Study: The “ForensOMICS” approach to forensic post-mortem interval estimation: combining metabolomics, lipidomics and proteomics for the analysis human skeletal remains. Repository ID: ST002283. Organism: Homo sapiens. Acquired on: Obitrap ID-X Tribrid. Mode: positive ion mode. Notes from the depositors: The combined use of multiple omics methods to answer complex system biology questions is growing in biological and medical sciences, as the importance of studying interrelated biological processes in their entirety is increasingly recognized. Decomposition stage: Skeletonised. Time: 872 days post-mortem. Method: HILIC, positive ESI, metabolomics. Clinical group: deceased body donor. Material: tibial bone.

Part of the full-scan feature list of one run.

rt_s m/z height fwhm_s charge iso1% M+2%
110 716.5491 3.1e5 7 - - -
110 453.4152 3.1e5 3 - - -
110 365.2681 3.0e5 13 - - -
110 462.3205 2.8e5 10 - - -
110 378.2636 2.8e5 11 - - -
110 394.2588 2.7e5 16 - - -
110 423.3096 2.6e5 7 - - -
110 463.3408 2.5e5 10 - - -
110 235.2048 2.3e5 10 - - -
111 300.2520 4.9e5 7 - - -
111 280.2625 2.3e5 3 - - -
111 804.6021 2.0e5 5 - - -
111 849.5161 3.1e5 7 - - -
111 413.3083 2.8e5 8 - - -
111 211.1685 2.1e5 4 - - -
111 503.3757 2.1e5 7 - - -
112 307.1888 4.6e5 14 - - -
112 474.8620 4.4e5 7 - - -
112 602.9424 3.4e5 3 - - -
112 336.3099 2.1e5 5 - - -
112 280.1890 3.7e5 10 - - -
112 276.2028 2.9e5 14 - - -
113 848.6274 2.2e5 4 - - -
114 790.5852 4.0e5 5 - - -
114 612.3725 3.8e5 4 - - -
114 776.5702 3.3e5 6 - - -
114 453.3199 2.6e5 6 - - -
114 489.3576 2.3e5 3 - - -
114 430.3152 1.9e5 8 - - -
114 465.3194 1.9e5 6 - - -
114 341.2105 1.5e5 5 - - -
114 936.5643 5.1e5 8 1 71 -
114 460.8465 4.1e5 7 - - -
114 282.2053 3.9e5 10 - - -
114 245.2255 3.7e5 12 - - -
114 414.2844 3.7e5 6 - - -
114 359.2212 3.6e5 12 - - -
114 254.2104 3.3e5 6 - - -
114 270.2055 3.2e5 13 - - -
114 595.3696 3.2e5 3 - - -
114 498.3416 3.0e5 11 - - -
114 227.1270 2.9e5 5 - - -
114 223.1321 2.9e5 5 - - -
114 627.4796 2.9e5 7 - - -
114 165.1268 2.9e5 28 - - -
114 169.1217 2.7e5 10 - - -
114 556.3822 2.7e5 10 - - -
114 193.1216 2.4e5 9 - - -
114 368.2425 1.9e5 3 - - -
114 379.1966 1.7e5 5 - - -
115 332.2785 5.1e5 4 - - -
115 482.8594 5.0e5 6 - - -
115 414.3572 5.0e5 3 - - -
115 504.8731 4.8e5 5 - - -
115 325.2164 4.3e5 11 - - -
115 360.2373 3.7e5 8 - - -
115 356.2422 3.6e5 5 - - -
115 281.2377 3.4e5 15 - - -
115 341.2679 3.2e5 3 - - -
115 412.2686 3.1e5 11 - - -
115 147.1163 3.0e5 6 - - -
115 298.2361 3.0e5 12 - - -
115 193.1580 3.0e5 16 - - -
115 519.0405 2.9e5 4 - - -
115 286.2003 2.6e5 12 - - -
115 424.3626 2.4e5 5 - - -
115 121.1007 2.1e5 4 - - -
115 631.4502 1.8e5 5 - - -
115 207.1735 1.5e5 4 - - -
115 268.1898 4.6e5 3 - - -
115 345.2264 4.6e5 3 - - -
115 312.2155 4.3e5 5 - - -
115 455.3359 4.3e5 10 - - -
115 370.2734 3.9e5 4 - - -
115 442.3362 3.6e5 6 - - -
115 396.3463 2.8e5 3 - - -
115 376.2841 2.7e5 8 - - -
115 411.2928 2.6e5 6 - - -
115 384.2738 2.2e5 11 - - -
115 161.1318 2.0e5 6 - - -
115 257.1738 1.9e5 7 - - -
115 378.2482 1.7e5 5 - - -
115 189.1114 1.6e5 4 - - -
116 980.5902 4.9e5 6 1 89 -
116 524.7071 4.8e5 3 - - -
116 361.2375 4.5e5 24 - - -
116 249.1840 4.4e5 7 - - -
116 656.3988 4.3e5 8 - - -
116 386.2531 4.2e5 7 - - -
116 273.1841 3.7e5 11 - - -
116 477.3567 3.5e5 9 - - -
116 400.3412 3.3e5 7 - - -
116 424.3052 2.9e5 18 - - -
116 348.2160 2.5e5 22 - - -
116 344.2282 2.3e5 4 - - -
116 526.8853 4.3e5 5 - - -
116 834.6113 3.9e5 4 - - -
116 617.3823 3.4e5 3 - - -
116 559.4171 3.3e5 5 - - -
116 820.5964 3.0e5 6 - - -
116 390.2999 3.0e5 6 - - -
117 548.8974 4.5e5 5 - - -
117 400.3049 4.3e5 7 - - -
117 578.4111 3.2e5 5 3 87 -
117 499.3702 3.2e5 5 - - -
117 274.1792 2.9e5 7 - - -
117 239.1633 2.8e5 8 - - -
117 426.2841 2.6e5 14 - - -
117 432.2786 2.4e5 9 - - -
117 346.2001 2.3e5 6 - - -
117 661.4084 2.1e5 4 - - -
117 285.2051 1.8e5 6 - - -
117 252.1587 1.5e5 2 - - -
117 388.2543 1.4e5 6 - - -
118 568.3984 5.1e5 5 - - -
118 622.1023 4.7e5 5 - - -
118 858.6005 4.7e5 5 - - -
118 521.3831 4.6e5 4 2 49 -
118 470.3472 3.2e5 9 - - -
118 570.9122 3.0e5 3 - - -
118 866.0968 2.7e5 6 - - -
118 535.3340 2.6e5 3 - - -
118 368.2791 2.2e5 16 - - -
118 583.0744 2.2e5 3 3 110 -
118 480.3309 1.9e5 9 - - -
118 378.2634 1.9e5 3 - - -
119 543.3961 4.4e5 5 - - -
119 442.2945 3.5e5 3 - - -
119 364.2838 2.9e5 8 - - -
119 630.4568 2.3e5 3 - - -
119 598.0845 2.2e5 5 - - -
119 592.9265 3.1e5 5 - - -
119 622.4375 2.2e5 5 - - -
120 565.4086 4.6e5 3 2 75 -
120 243.2098 3.9e5 10 - - -
120 330.2261 3.9e5 8 - - -
120 607.7617 3.1e5 6 - - -
120 636.7782 2.9e5 4 - - -
120 923.6348 2.7e5 4 - - -
120 392.2429 2.7e5 6 - - -
120 453.3682 2.5e5 5 - - -
120 651.1193 2.4e5 3 - - -
120 323.2314 2.3e5 5 - - -
120 353.2874 2.0e5 8 - - -
120 338.1949 1.9e5 5 - - -
120 569.0675 1.8e5 4 - - -
120 436.3046 1.3e5 5 - - -
120 489.3570 1.3e5 8 - - -
120 568.7333 5.1e5 5 - - -
120 344.2786 3.9e5 10 - - -
120 326.3768 3.5e5 5 - - -
120 614.9393 3.4e5 5 - - -
120 620.4500 3.3e5 9 - - -
120 283.1893 3.2e5 28 - - -
120 626.4678 2.6e5 7 - - -
120 358.2943 2.2e5 4 - - -
120 265.1790 2.1e5 10 - - -
120 235.2048 2.0e5 3 - - -
120 328.1897 1.9e5 6 - - -
120 466.3514 1.9e5 7 - - -
120 469.3140 1.8e5 6 - - -
120 887.6069 1.8e5 3 - - -
120 170.3720 1.7e5 2 - - -
120 508.3699 1.6e5 4 - - -
120 170.3758 1.6e5 2 - - -
121 621.7680 4.4e5 5 - - -
121 278.1741 4.4e5 4 - - -
121 271.2258 4.3e5 6 - - -
121 410.2555 4.2e5 7 - - -
121 446.3251 3.6e5 3 - - -
121 337.2109 3.5e5 4 - - -
121 644.4798 3.5e5 11 - - -
121 329.2466 2.8e5 7 - - -
121 608.4576 2.7e5 11 - - -
121 347.2576 2.4e5 12 - - -
121 369.2258 2.0e5 5 - - -
121 123.1163 1.9e5 2 - - -
121 442.3357 1.8e5 3 - - -
121 374.2899 1.6e5 4 - - -
121 380.2404 3.8e5 6 - - -
121 636.9516 3.5e5 5 - - -
121 370.2947 2.8e5 7 - - -
121 476.2453 2.4e5 9 - - -
122 658.9629 4.1e5 3 - - -
122 673.4803 3.9e5 3 - - -
122 383.2771 2.3e5 4 - - -
123 343.2835 4.4e5 4 - - -
123 381.2621 3.5e5 13 - - -
123 359.2781 2.6e5 4 - - -
123 458.3101 2.4e5 9 - - -
123 504.3510 2.0e5 4 - - -
123 306.2417 4.9e5 5 - - -
123 149.1319 4.5e5 4 - - -
123 408.3102 3.6e5 8 - - -
123 307.2622 3.3e5 4 - - -
123 366.2631 2.8e5 6 - - -
123 428.2786 2.7e5 6 - - -
123 159.1163 2.4e5 12 - - -
123 439.3522 2.3e5 3 - - -
123 476.3041 2.3e5 12 - - -
